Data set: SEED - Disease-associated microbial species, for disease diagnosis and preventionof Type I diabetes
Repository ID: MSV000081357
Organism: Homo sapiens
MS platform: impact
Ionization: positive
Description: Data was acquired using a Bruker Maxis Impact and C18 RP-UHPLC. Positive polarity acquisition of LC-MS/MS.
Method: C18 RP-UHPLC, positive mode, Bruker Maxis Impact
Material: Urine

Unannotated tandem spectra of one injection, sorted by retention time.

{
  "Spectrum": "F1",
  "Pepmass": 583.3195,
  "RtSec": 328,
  "mz_array": [125.098, 189.115, 197.082, 211.098, 213.117, 227.133, 337.169, 373.231, 395.212, 396.214, 409.227, 410.231, 423.207, 424.212, 437.221, 580.363, 581.337, 583.319],
  "intensity_array": [3, 2, 2, 4, 2, 4, 2, 2, 15, 3, 8, 2, 6, 2, 3, 3, 8, 100]
}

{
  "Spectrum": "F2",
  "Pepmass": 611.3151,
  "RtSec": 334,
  "mz_array": [125.098, 189.116, 197.082, 211.098, 213.116, 227.132, 401.224, 415.240, 423.207, 424.210, 437.222, 438.226, 609.338, 611.315],
  "intensity_array": [1, 1, 2, 6, 1, 3, 1, 1, 19, 5, 11, 3, 2, 100]
}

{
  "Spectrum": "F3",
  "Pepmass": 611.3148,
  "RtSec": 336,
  "mz_array": [125.098, 149.100, 171.105, 189.116, 197.083, 211.099, 213.118, 227.133, 267.161, 401.224, 423.206, 424.210, 437.221, 438.227, 608.327, 608.357, 609.341, 611.316],
  "intensity_array": [2, 1, 1, 3, 3, 7, 2, 5, 1, 1, 20, 4, 12, 2, 2, 3, 9, 100]
}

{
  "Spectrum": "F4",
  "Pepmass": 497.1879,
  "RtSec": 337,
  "mz_array": [233.083, 234.086, 277.076, 305.107, 381.103, 382.106, 495.300, 497.188],
  "intensity_array": [31, 5, 2, 1, 30, 7, 5, 100]
}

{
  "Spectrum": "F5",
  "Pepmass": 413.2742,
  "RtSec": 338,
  "mz_array": [95.087, 97.104, 99.047, 109.103, 121.104, 123.120, 125.099, 135.082, 145.103, 149.099, 151.115, 153.097, 191.112, 209.124, 263.088, 411.241, 411.272, 413.276],
  "intensity_array": [4, 2, 2, 3, 3, 2, 3, 3, 3, 2, 3, 2, 2, 2, 4, 4, 4, 100]
}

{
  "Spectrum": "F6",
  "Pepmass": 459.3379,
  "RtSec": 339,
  "mz_array": [107.086, 109.102, 123.120, 125.099, 133.104, 139.116, 151.116, 161.137, 163.118, 171.106, 245.074, 253.149, 263.086, 444.282, 456.280, 457.267, 457.323, 459.338],
  "intensity_array": [3, 2, 2, 5, 2, 2, 3, 2, 2, 3, 2, 3, 3, 2, 2, 7, 26, 100]
}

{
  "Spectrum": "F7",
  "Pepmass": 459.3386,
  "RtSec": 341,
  "mz_array": [95.053, 107.088, 121.105, 123.083, 125.062, 125.099, 135.085, 137.099, 151.113, 189.116, 227.134, 245.074, 245.141, 263.082, 291.124, 457.257, 457.322, 459.338],
  "intensity_array": [2, 3, 4, 2, 2, 9, 3, 3, 2, 3, 3, 4, 3, 2, 2, 8, 37, 100]
}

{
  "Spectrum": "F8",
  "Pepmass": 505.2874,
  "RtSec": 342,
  "mz_array": [317.179, 318.182, 502.299, 502.354, 503.307, 503.364, 505.287],
  "intensity_array": [45, 7, 4, 6, 37, 100, 31]
}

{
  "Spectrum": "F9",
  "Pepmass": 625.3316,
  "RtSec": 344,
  "mz_array": [211.098, 227.132, 437.223, 438.226, 477.998, 540.016, 558.029, 622.041, 623.043, 625.331],
  "intensity_array": [7, 4, 27, 7, 4, 10, 3, 85, 22, 100]
}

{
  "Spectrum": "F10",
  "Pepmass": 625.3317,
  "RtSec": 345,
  "mz_array": [211.099, 227.133, 437.223, 438.227, 477.999, 540.016, 622.041, 623.043, 625.332],
  "intensity_array": [8, 4, 28, 7, 4, 10, 88, 23, 100]
}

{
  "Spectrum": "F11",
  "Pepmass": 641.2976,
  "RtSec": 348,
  "mz_array": [125.099, 181.126, 189.119, 227.133, 263.085, 295.234, 331.193, 333.214, 335.227, 336.230, 337.241, 397.233, 453.191, 453.256, 471.202, 638.336, 639.352, 641.296],
  "intensity_array": [12, 7, 10, 33, 8, 12, 21, 11, 100, 13, 15, 9, 20, 11, 9, 18, 44, 28]
}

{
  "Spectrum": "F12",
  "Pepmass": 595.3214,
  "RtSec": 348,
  "mz_array": [125.099, 227.134, 283.161, 335.226, 351.224, 353.202, 369.205, 407.211, 409.197, 421.226, 435.243, 437.222, 591.419, 592.333, 592.376, 592.424, 593.342, 595.322],
  "intensity_array": [5, 6, 4, 9, 4, 5, 4, 6, 4, 4, 4, 4, 4, 10, 10, 20, 65, 100]
}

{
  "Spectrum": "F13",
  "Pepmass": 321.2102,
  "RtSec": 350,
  "mz_array": [89.025, 105.071, 119.088, 133.068, 135.084, 145.105, 151.079, 165.097, 179.108, 193.090, 193.125, 199.066, 203.112, 245.073, 259.174, 263.088, 319.197, 321.212],
  "intensity_array": [6, 5, 6, 6, 6, 11, 6, 5, 9, 9, 6, 6, 6, 11, 10, 6, 17, 100]
}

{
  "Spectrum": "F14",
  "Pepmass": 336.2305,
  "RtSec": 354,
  "mz_array": [69.073, 93.072, 109.105, 133.069, 133.103, 145.103, 150.064, 151.074, 171.121, 193.121, 195.105, 245.074, 247.090, 261.106, 294.248, 295.245, 334.216, 336.230],
  "intensity_array": [12, 14, 14, 25, 17, 14, 19, 13, 12, 13, 23, 20, 32, 12, 21, 13, 46, 100]
}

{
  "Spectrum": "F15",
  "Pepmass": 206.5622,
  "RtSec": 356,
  "mz_array": [77.041, 95.052, 105.038, 105.071, 106.043, 117.003, 150.988, 160.995, 168.999, 179.006, 180.009, 184.011, 197.017, 198.020],
  "intensity_array": [15, 9, 92, 10, 6, 16, 11, 25, 8, 53, 5, 5, 100, 5]
}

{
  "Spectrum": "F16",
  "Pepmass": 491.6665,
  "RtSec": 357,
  "mz_array": [105.036, 149.063, 150.066, 179.005, 197.017, 215.028, 267.061, 285.071, 334.104, 335.107, 371.089, 389.100, 475.117, 476.120],
  "intensity_array": [41, 64, 7, 4, 7, 11, 8, 9, 100, 12, 15, 10, 32, 9]
}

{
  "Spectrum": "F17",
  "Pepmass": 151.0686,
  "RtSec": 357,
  "mz_array": [77.041, 95.051, 105.038, 106.041, 149.063],
  "intensity_array": [25, 31, 100, 15, 17]
}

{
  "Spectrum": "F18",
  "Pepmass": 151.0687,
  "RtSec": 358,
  "mz_array": [77.041, 95.051, 105.037, 106.041, 149.063],
  "intensity_array": [26, 29, 100, 14, 16]
}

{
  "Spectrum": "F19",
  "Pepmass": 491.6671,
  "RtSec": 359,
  "mz_array": [105.036, 149.063, 150.067, 179.006, 197.017, 215.028, 267.060, 285.071, 334.105, 335.107, 371.089, 389.100, 475.117, 476.121],
  "intensity_array": [47, 70, 7, 5, 8, 12, 7, 10, 100, 13, 15, 9, 34, 9]
}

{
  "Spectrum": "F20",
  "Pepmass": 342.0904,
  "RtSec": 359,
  "mz_array": [77.040, 95.051, 105.036, 106.039, 109.103, 149.063, 150.066, 150.987, 163.079, 168.999, 195.015, 212.990, 231.000, 239.007, 283.032],
  "intensity_array": [5, 5, 100, 6, 6, 58, 7, 19, 5, 7, 7, 12, 4, 16, 16]
}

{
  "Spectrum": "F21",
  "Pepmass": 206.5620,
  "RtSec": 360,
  "mz_array": [77.041, 79.058, 95.051, 105.037, 106.046, 160.995, 179.006, 197.016, 198.025],
  "intensity_array": [9, 6, 15, 100, 7, 19, 33, 83, 6]
}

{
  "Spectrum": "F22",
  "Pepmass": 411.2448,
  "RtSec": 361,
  "mz_array": [93.072, 105.037, 125.099, 127.115, 135.084, 145.103, 145.126, 149.100, 157.104, 173.135, 201.153, 211.099, 267.125, 371.195, 373.236, 397.319, 409.264, 411.245],
  "intensity_array": [2, 3, 6, 3, 2, 3, 4, 3, 4, 2, 23, 22, 7, 3, 3, 2, 8, 100]
}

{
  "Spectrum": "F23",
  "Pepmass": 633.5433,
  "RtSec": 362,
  "mz_array": [97.103, 111.119, 147.120, 149.063, 151.115, 155.110, 155.147, 165.132, 179.148, 245.232, 253.259, 263.243, 264.246, 281.254, 282.257, 299.266, 300.268, 337.112],
  "intensity_array": [17, 15, 10, 24, 10, 10, 16, 12, 12, 39, 13, 62, 12, 100, 21, 75, 12, 13]
}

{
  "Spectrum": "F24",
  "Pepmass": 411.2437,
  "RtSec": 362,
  "mz_array": [91.056, 95.088, 109.103, 123.083, 125.097, 127.115, 133.103, 135.121, 145.106, 201.152, 211.098, 267.124, 355.224, 371.193, 373.239, 394.303, 409.265, 411.244],
  "intensity_array": [4, 4, 9, 5, 4, 4, 4, 5, 5, 23, 16, 8, 6, 6, 6, 6, 16, 100]
}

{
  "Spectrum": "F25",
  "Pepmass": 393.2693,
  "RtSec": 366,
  "mz_array": [81.070, 97.104, 125.098, 126.101, 153.097, 173.138, 201.154, 202.155, 227.070, 227.133, 228.133, 229.139, 245.074, 245.143, 263.086, 391.223, 391.252, 393.270],
  "intensity_array": [3, 5, 9, 4, 4, 3, 6, 6, 5, 8, 8, 5, 9, 5, 8, 11, 19, 100]
}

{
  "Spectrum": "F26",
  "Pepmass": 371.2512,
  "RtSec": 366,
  "mz_array": [79.056, 81.071, 83.088, 97.104, 107.088, 109.104, 125.099, 127.114, 135.083, 153.095, 171.105, 189.117, 227.067, 227.134, 245.075, 263.086, 369.268, 371.251],
  "intensity_array": [13, 17, 33, 77, 37, 19, 100, 22, 12, 12, 25, 40, 8, 11, 19, 12, 12, 39]
}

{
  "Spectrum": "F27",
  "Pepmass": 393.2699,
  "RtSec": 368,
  "mz_array": [93.072, 123.082, 127.113, 132.071, 133.104, 135.121, 149.063, 157.106, 227.134, 245.071, 247.093, 261.107, 283.290, 337.216, 355.226, 373.232, 391.256, 393.270],
  "intensity_array": [3, 2, 3, 5, 2, 3, 2, 3, 2, 2, 3, 2, 3, 2, 7, 8, 18, 100]
}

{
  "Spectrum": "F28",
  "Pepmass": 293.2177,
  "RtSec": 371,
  "mz_array": [79.057, 91.057, 93.074, 95.051, 95.088, 107.052, 109.066, 119.088, 121.068, 121.105, 131.088, 145.103, 149.101, 151.115, 152.121, 165.130, 291.198, 293.217],
  "intensity_array": [4, 5, 4, 17, 5, 6, 7, 4, 5, 4, 4, 5, 4, 47, 4, 8, 5, 100]
}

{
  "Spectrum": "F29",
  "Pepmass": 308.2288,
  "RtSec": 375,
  "mz_array": [107.088, 122.062, 138.131, 164.111, 165.115, 178.128, 192.143, 193.146, 262.222, 290.218, 293.219],
  "intensity_array": [5, 8, 4, 78, 9, 8, 100, 13, 7, 15, 9]
}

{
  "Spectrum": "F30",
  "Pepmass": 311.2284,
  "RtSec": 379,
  "mz_array": [123.046, 149.063, 179.110, 193.126, 194.130, 207.143],
  "intensity_array": [13, 9, 7, 100, 12, 6]
}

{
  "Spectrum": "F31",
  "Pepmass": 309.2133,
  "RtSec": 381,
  "mz_array": [123.047, 165.096, 179.111, 193.127, 194.130],
  "intensity_array": [11, 7, 8, 100, 11]
}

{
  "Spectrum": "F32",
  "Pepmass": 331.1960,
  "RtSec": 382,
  "mz_array": [81.072, 83.088, 95.088, 105.036, 108.094, 109.103, 111.084, 119.090, 135.122, 139.077, 147.118, 149.064, 150.068, 245.077, 263.089, 331.195],
  "intensity_array": [5, 4, 6, 10, 5, 9, 4, 8, 5, 4, 5, 35, 10, 6, 4, 100]
}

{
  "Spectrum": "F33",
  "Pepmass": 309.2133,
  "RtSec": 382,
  "mz_array": [123.047, 151.116, 165.095, 166.099, 179.111, 193.127, 263.206, 291.202],
  "intensity_array": [5, 5, 100, 8, 11, 29, 6, 5]
}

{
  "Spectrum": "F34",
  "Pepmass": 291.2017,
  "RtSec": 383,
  "mz_array": [93.073, 95.051, 107.088, 109.031, 109.105, 123.048, 133.104, 145.103, 151.115, 165.095, 166.098, 179.114, 179.145, 193.129, 291.202],
  "intensity_array": [6, 4, 5, 7, 7, 6, 5, 7, 10, 100, 12, 10, 7, 11, 5]
}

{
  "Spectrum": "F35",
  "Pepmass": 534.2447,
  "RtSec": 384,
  "mz_array": [105.036, 113.062, 125.100, 149.064, 150.066, 193.090, 227.133, 343.223, 347.120, 531.312, 531.370, 532.305, 532.342, 532.380],
  "intensity_array": [10, 4, 6, 100, 14, 10, 7, 4, 5, 10, 18, 6, 7, 8]
}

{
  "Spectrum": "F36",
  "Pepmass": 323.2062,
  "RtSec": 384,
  "mz_array": [109.007, 137.003, 155.015],
  "intensity_array": [11, 100, 15]
}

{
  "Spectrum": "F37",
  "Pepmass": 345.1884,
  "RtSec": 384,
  "mz_array": [97.069, 105.035, 106.039, 107.088, 109.068, 109.103, 119.089, 127.079, 131.087, 149.102, 163.079, 163.116, 215.046, 233.062, 247.213, 289.125, 345.189],
  "intensity_array": [4, 19, 7, 7, 3, 5, 4, 4, 3, 6, 16, 4, 4, 22, 4, 59, 100]
}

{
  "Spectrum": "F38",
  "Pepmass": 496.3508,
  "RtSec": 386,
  "mz_array": [86.099, 104.109, 125.003, 184.078, 185.081, 313.284, 493.291, 493.328, 494.331, 496.350],
  "intensity_array": [6, 26, 10, 100, 5, 5, 5, 8, 7, 16]
}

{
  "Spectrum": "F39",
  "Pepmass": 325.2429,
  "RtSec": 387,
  "mz_array": [93.071, 95.088, 98.986, 107.088, 109.104, 110.987, 123.084, 137.004, 138.982, 149.062, 156.993, 167.091, 195.088, 213.058, 223.080, 251.080, 323.194, 325.243],
  "intensity_array": [8, 7, 38, 7, 10, 33, 7, 21, 73, 6, 100, 17, 14, 10, 20, 8, 7, 13]
}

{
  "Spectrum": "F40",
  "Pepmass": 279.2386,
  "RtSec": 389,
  "mz_array": [67.057, 79.057, 81.073, 91.056, 93.072, 95.088, 105.073, 107.088, 109.104, 119.088, 121.104, 131.089, 133.104, 135.085, 135.122, 145.105, 147.118, 173.136],
  "intensity_array": [38, 25, 75, 11, 25, 100, 11, 29, 25, 11, 16, 23, 13, 10, 10, 10, 11, 10]
}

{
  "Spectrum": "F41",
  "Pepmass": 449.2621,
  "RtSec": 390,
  "mz_array": [107.088, 133.108, 141.093, 153.095, 159.120, 163.081, 201.154, 249.116, 250.118, 305.142, 333.177, 333.214, 405.167, 419.190, 446.267, 446.331, 447.283, 449.261],
  "intensity_array": [8, 8, 8, 14, 9, 10, 12, 65, 8, 17, 8, 9, 9, 7, 10, 24, 52, 100]
}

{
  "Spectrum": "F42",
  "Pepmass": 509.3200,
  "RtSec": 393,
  "mz_array": [95.088, 105.037, 107.090, 109.104, 123.084, 125.061, 147.123, 149.099, 149.135, 163.078, 167.079, 175.152, 177.129, 233.085, 491.342, 506.333, 507.337, 509.320],
  "intensity_array": [4, 3, 4, 3, 3, 3, 3, 4, 3, 6, 3, 3, 3, 7, 4, 8, 41, 100]
}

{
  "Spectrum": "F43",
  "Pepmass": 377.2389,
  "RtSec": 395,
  "mz_array": [105.036, 106.040, 163.079, 164.083, 245.075, 263.086, 345.214, 375.233, 377.238],
  "intensity_array": [68, 8, 100, 8, 4, 5, 4, 7, 20]
}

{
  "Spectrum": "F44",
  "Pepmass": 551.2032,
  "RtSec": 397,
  "mz_array": [105.036, 149.063, 150.067, 193.091, 548.386, 549.353],
  "intensity_array": [11, 100, 10, 7, 5, 5]
}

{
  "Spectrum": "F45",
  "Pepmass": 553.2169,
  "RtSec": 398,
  "mz_array": [105.036, 149.063, 150.066, 193.092, 227.134, 242.292, 261.117, 333.102, 334.104, 431.176, 550.328, 550.369, 551.362, 553.218],
  "intensity_array": [5, 46, 4, 3, 2, 2, 2, 17, 4, 2, 3, 4, 6, 100]
}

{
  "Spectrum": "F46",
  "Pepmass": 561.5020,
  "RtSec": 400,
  "mz_array": [81.073, 95.088, 109.104, 163.081, 227.130, 293.255, 307.271, 321.285, 391.369, 405.385, 419.399, 449.376, 463.387, 477.408, 543.487, 544.493, 559.395, 561.502],
  "intensity_array": [6, 7, 8, 5, 7, 5, 9, 9, 6, 7, 10, 5, 8, 5, 11, 7, 41, 100]
}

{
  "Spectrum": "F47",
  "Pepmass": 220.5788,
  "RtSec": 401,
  "mz_array": [77.041, 95.053, 105.037, 148.999, 150.986, 160.996, 168.998, 179.006, 197.018, 198.020, 214.994, 215.029, 216.032],
  "intensity_array": [10, 16, 100, 4, 16, 15, 5, 44, 76, 6, 7, 91, 15]
}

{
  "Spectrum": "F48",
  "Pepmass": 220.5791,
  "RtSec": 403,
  "mz_array": [77.043, 95.052, 105.036, 106.040, 150.989, 153.996, 160.997, 165.025, 169.000, 171.000, 179.008, 180.011, 197.018, 198.021, 211.033, 215.028, 216.031],
  "intensity_array": [16, 11, 89, 6, 14, 6, 22, 4, 15, 5, 38, 6, 65, 10, 4, 100, 5]
}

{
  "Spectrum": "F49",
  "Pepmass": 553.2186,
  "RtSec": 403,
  "mz_array": [106.053, 163.081, 193.130, 233.086, 261.115, 290.219, 293.223, 333.103, 334.106, 362.135, 388.319, 431.179, 432.184, 537.354, 550.357, 551.340, 553.219],
  "intensity_array": [5, 1, 1, 2, 1, 1, 1, 22, 5, 1, 4, 18, 4, 1, 3, 4, 100]
}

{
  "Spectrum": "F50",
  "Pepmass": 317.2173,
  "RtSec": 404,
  "mz_array": [105.036, 106.038, 149.064, 150.065, 317.219],
  "intensity_array": [50, 4, 100, 15, 26]
}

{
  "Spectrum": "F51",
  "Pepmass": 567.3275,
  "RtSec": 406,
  "mz_array": [89.062, 133.090, 144.082, 177.119, 197.085, 247.211, 365.145, 379.220, 393.236, 407.217, 423.209, 451.244, 564.006, 564.339, 564.510, 564.674, 565.382, 567.331],
  "intensity_array": [9, 20, 7, 10, 5, 7, 5, 12, 13, 8, 9, 6, 14, 29, 6, 12, 29, 100]
}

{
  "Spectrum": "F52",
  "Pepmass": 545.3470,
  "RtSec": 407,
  "mz_array": [89.062, 121.067, 125.100, 133.090, 144.080, 157.090, 171.107, 177.118, 189.117, 213.119, 227.134, 247.212, 371.251, 383.217, 401.229, 407.217, 451.243, 543.347],
  "intensity_array": [62, 52, 42, 82, 39, 40, 42, 46, 44, 71, 87, 56, 49, 50, 61, 61, 37, 100]
}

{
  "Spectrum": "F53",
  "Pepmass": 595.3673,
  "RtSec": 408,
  "mz_array": [89.062, 121.067, 133.089, 144.081, 147.083, 165.094, 166.095, 177.118, 188.108, 247.213, 291.241, 407.215, 451.241, 495.269, 592.420, 593.359, 593.694, 595.366],
  "intensity_array": [5, 3, 9, 5, 2, 2, 3, 5, 2, 5, 2, 4, 6, 4, 3, 15, 10, 100]
}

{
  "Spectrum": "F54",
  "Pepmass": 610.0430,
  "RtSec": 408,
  "mz_array": [89.062, 121.068, 133.090, 144.081, 166.094, 177.118, 221.144, 247.212, 317.216, 407.214, 451.241, 495.268, 606.443, 607.372, 607.448, 608.033, 608.371, 610.041],
  "intensity_array": [6, 3, 9, 3, 4, 5, 3, 5, 16, 4, 5, 3, 7, 3, 4, 11, 12, 100]
}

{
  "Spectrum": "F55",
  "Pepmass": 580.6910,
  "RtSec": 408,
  "mz_array": [89.062, 121.068, 133.090, 144.082, 166.095, 177.117, 247.214, 391.220, 407.215, 451.242, 495.268, 577.346, 578.325, 578.381, 578.683, 578.882, 579.017, 580.689],
  "intensity_array": [6, 4, 10, 4, 4, 5, 5, 2, 6, 7, 4, 4, 2, 12, 16, 7, 14, 100]
}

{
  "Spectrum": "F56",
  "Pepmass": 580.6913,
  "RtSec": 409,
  "mz_array": [89.062, 121.068, 133.089, 144.080, 177.117, 209.083, 247.212, 291.240, 391.219, 407.214, 451.243, 495.269, 577.355, 578.381, 578.683, 578.884, 579.019, 580.690],
  "intensity_array": [6, 4, 10, 4, 5, 4, 5, 3, 4, 6, 6, 4, 4, 11, 16, 6, 17, 100]
}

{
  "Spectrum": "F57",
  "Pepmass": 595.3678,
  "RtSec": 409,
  "mz_array": [89.062, 121.067, 133.090, 144.081, 147.082, 166.096, 177.117, 221.144, 247.212, 291.240, 363.187, 407.217, 451.242, 495.274, 592.371, 593.360, 593.694, 595.367],
  "intensity_array": [5, 3, 8, 3, 2, 4, 5, 2, 5, 3, 2, 4, 4, 3, 3, 14, 9, 100]
}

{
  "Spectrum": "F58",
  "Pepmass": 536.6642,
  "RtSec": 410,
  "mz_array": [89.062, 121.068, 133.089, 144.082, 166.095, 177.118, 247.211, 291.241, 363.186, 407.214, 451.242, 495.271, 533.355, 534.354, 534.657, 534.856, 534.991, 536.662],
  "intensity_array": [8, 8, 14, 4, 3, 7, 8, 4, 3, 8, 9, 5, 4, 26, 33, 15, 32, 100]
}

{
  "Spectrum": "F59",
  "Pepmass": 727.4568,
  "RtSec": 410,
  "mz_array": [89.062, 121.068, 133.090, 144.082, 147.085, 166.094, 177.117, 188.108, 221.145, 247.212, 291.241, 407.215, 451.242, 495.270, 724.447, 724.954, 725.460, 727.456],
  "intensity_array": [3, 1, 6, 3, 1, 2, 4, 1, 1, 4, 3, 2, 2, 1, 2, 2, 2, 100]
}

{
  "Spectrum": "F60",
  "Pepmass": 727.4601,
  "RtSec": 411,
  "mz_array": [89.063, 121.068, 133.090, 144.082, 165.096, 166.096, 177.117, 188.110, 221.146, 247.214, 291.241, 407.216, 451.244, 495.271, 724.451, 724.956, 725.469, 727.458],
  "intensity_array": [4, 2, 6, 2, 1, 2, 3, 1, 1, 4, 3, 2, 2, 1, 2, 2, 2, 100]
}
